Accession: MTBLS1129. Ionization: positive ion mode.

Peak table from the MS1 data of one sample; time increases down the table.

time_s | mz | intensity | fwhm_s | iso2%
360 | 659.248 | 8.0e3 | 6 | -
360 | 606.296 | 7.9e3 | 4 | -
360 | 448.341 | 6.5e3 | 3 | -
360 | 537.264 | 6.5e3 | 3 | -
360 | 508.342 | 6.3e3 | 4 | -
361 | 298.044 | 3.6e4 | 1 | -
361 | 198.940 | 1.3e4 | 2 | -
361 | 188.918 | 1.3e4 | 2 | -
361 | 101.949 | 1.1e4 | 2 | -
361 | 231.910 | 9.4e3 | 2 | -
361 | 316.051 | 8.6e3 | 3 | -
361 | 518.292 | 4.1e4 | 2 | -
361 | 530.287 | 1.1e4 | 3 | -
361 | 507.243 | 6.9e3 | 2 | -
361 | 105.110 | 6.4e3 | 7 | -
361 | 271.660 | 7.4e4 | 3 | -
361 | 291.646 | 7.0e4 | 3 | -
361 | 542.558 | 5.6e4 | 3 | -
361 | 483.248 | 5.3e4 | 3 | -
361 | 521.870 | 5.2e4 | 2 | -
361 | 621.283 | 3.7e4 | 3 | -
361 | 459.355 | 2.7e4 | 3 | -
361 | 551.313 | 2.7e4 | 2 | -
361 | 550.303 | 1.6e4 | 2 | -
361 | 531.325 | 1.6e4 | 2 | -
361 | 184.073 | 1.5e4 | 3 | -
361 | 588.314 | 1.4e4 | 3 | -
361 | 526.345 | 1.3e4 | 2 | -
361 | 798.980 | 1.3e4 | 2 | -
361 | 319.192 | 1.2e4 | 4 | -
361 | 544.576 | 1.2e4 | 2 | -
361 | 372.528 | 1.2e4 | 2 | -
361 | 643.275 | 1.1e4 | 4 | -
361 | 288.635 | 1.0e4 | 3 | -
361 | 484.257 | 1.0e4 | 3 | -
361 | 240.099 | 1.0e4 | 3 | -
361 | 589.790 | 9.8e3 | 2 | -
361 | 581.801 | 8.6e3 | 3 | -
361 | 330.616 | 8.2e3 | 2 | -
361 | 437.370 | 6.9e3 | 2 | -
361 | 626.272 | 6.8e3 | 3 | -
362 | 321.624 | 5.3e4 | 3 | -
362 | 627.295 | 2.4e4 | 4 | -
362 | 313.635 | 1.9e4 | 3 | -
362 | 281.645 | 1.2e4 | 3 | -
362 | 319.196 | 1.1e4 | 4 | -
362 | 283.657 | 6.3e3 | 3 | -
362 | 610.308 | 6.2e3 | 3 | -
362 | 300.288 | 7.3e3 | 3 | -
363 | 436.282 | 2.0e4 | 4 | -
363 | 279.092 | 1.1e4 | 17 | -
365 | 184.002 | 1.1e4 | 6 | -
365 | 272.933 | 6.6e3 | 11 | -
365 | 255.945 | 1.1e4 | 14 | -
365 | 141.000 | 1.1e4 | 124 | -
365 | 369.351 | 2.4e4 | 53 | -
365 | 330.335 | 1.4e4 | 3 | -
366 | 386.326 | 1.1e4 | 3 | -
366 | 81.521 | 2.3e4 | 117 | -
366 | 448.556 | 7.1e3 | 2 | -
366 | 466.293 | 2.3e4 | 3 | -
367 | 424.553 | 3.7e4 | 3 | -
367 | 235.169 | 3.0e4 | 3 | -
368 | 273.646 | 2.1e4 | 3 | -
368 | 479.262 | 1.9e4 | 2 | 10
368 | 528.307 | 1.1e4 | 3 | -
368 | 464.315 | 6.9e3 | 2 | -
368 | 446.323 | 7.3e3 | 3 | -
368 | 363.287 | 6.2e3 | 4 | -
369 | 246.623 | 3.4e4 | 3 | -
369 | 476.274 | 2.7e4 | 3 | -
369 | 492.240 | 2.0e4 | 3 | -
369 | 449.196 | 1.5e4 | 3 | -
369 | 530.321 | 1.4e4 | 4 | -
369 | 570.354 | 3.8e4 | 2 | -
369 | 279.233 | 3.1e4 | 4 | -
369 | 546.354 | 2.5e4 | 3 | -
369 | 286.310 | 1.1e4 | 3 | -
369 | 304.654 | 9.3e3 | 3 | -
370 | 506.359 | 1.2e4 | 3 | -
370 | 494.294 | 9.9e3 | 3 | -
370 | 568.336 | 8.8e3 | 3 | -
370 | 592.336 | 8.5e3 | 3 | -
370 | 292.653 | 6.7e3 | 3 | -
370 | 462.298 | 7.5e4 | 3 | -
370 | 457.202 | 7.6e3 | 3 | -
370 | 603.298 | 3.2e4 | 3 | -
370 | 459.249 | 2.1e4 | 3 | -
370 | 535.294 | 8.3e3 | 3 | -
370 | 184.074 | 6.1e4 | 3 | -
370 | 515.314 | 5.3e4 | 2 | -
370 | 496.744 | 4.9e4 | 3 | -
370 | 534.294 | 4.4e4 | 3 | -
370 | 309.625 | 3.8e4 | 3 | -
370 | 518.551 | 3.8e4 | 2 | -
370 | 240.099 | 2.7e4 | 3 | -
370 | 496.858 | 2.7e4 | 2 | -
370 | 597.282 | 2.6e4 | 3 | -
370 | 478.328 | 2.5e4 | 3 | -
370 | 268.660 | 2.2e4 | 3 | -
